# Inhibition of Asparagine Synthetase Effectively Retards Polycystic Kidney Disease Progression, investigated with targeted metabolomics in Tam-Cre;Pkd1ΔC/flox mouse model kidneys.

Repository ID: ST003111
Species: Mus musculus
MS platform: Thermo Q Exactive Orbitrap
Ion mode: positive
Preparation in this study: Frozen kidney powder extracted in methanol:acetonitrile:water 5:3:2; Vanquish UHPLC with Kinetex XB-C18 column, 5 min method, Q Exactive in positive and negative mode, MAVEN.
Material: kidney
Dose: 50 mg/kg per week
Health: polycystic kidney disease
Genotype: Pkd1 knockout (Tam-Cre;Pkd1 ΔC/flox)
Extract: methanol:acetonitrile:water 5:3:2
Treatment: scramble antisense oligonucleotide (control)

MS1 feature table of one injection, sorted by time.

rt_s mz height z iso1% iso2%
143 122.090 1.9e5 - - -
143 518.369 1.8e5 - - -
143 385.346 1.1e5 - - -
143 465.261 1.8e6 1 25 -
143 514.374 1.6e6 1 31 -
143 111.020 1.4e6 - - -
143 89.507 1.3e6 - - -
143 144.982 9.8e5 - - -
143 445.120 2.0e5 - - -
143 474.342 1.8e5 - - -
143 221.154 1.6e5 - - -
143 657.112 1.6e5 - - -
143 614.739 1.3e5 - - -
143 630.082 1.2e5 - - -
143 502.374 1.1e5 - - -
144 428.337 1.8e6 1 29 -
144 421.235 1.5e6 1 20 -
144 227.128 7.5e5 1 15 -
144 271.154 3.6e5 - - -
144 788.523 2.9e5 1 55 -
144 174.128 2.7e5 - - -
144 88.509 2.1e5 - - -
144 705.438 1.8e5 1 51 -
144 200.201 1.8e5 - - -
144 628.097 1.6e5 3 73 -
144 613.086 1.5e5 3 109 -
144 685.902 1.3e5 - - -
144 109.522 1.2e5 - - -
144 705.581 1.2e5 - - -
144 573.440 1.2e5 - - -
144 89.059 1.1e5 - - -
144 332.344 1.1e5 - - -
144 306.264 9.1e4 - - -
144 110.071 1.6e6 1 5 -
144 382.295 1.1e6 - - -
144 384.311 7.1e5 1 24 -
144 377.209 3.8e5 - - -
144 683.424 3.1e5 2 65 -
144 339.253 2.0e5 - - -
144 160.074 1.8e5 - - -
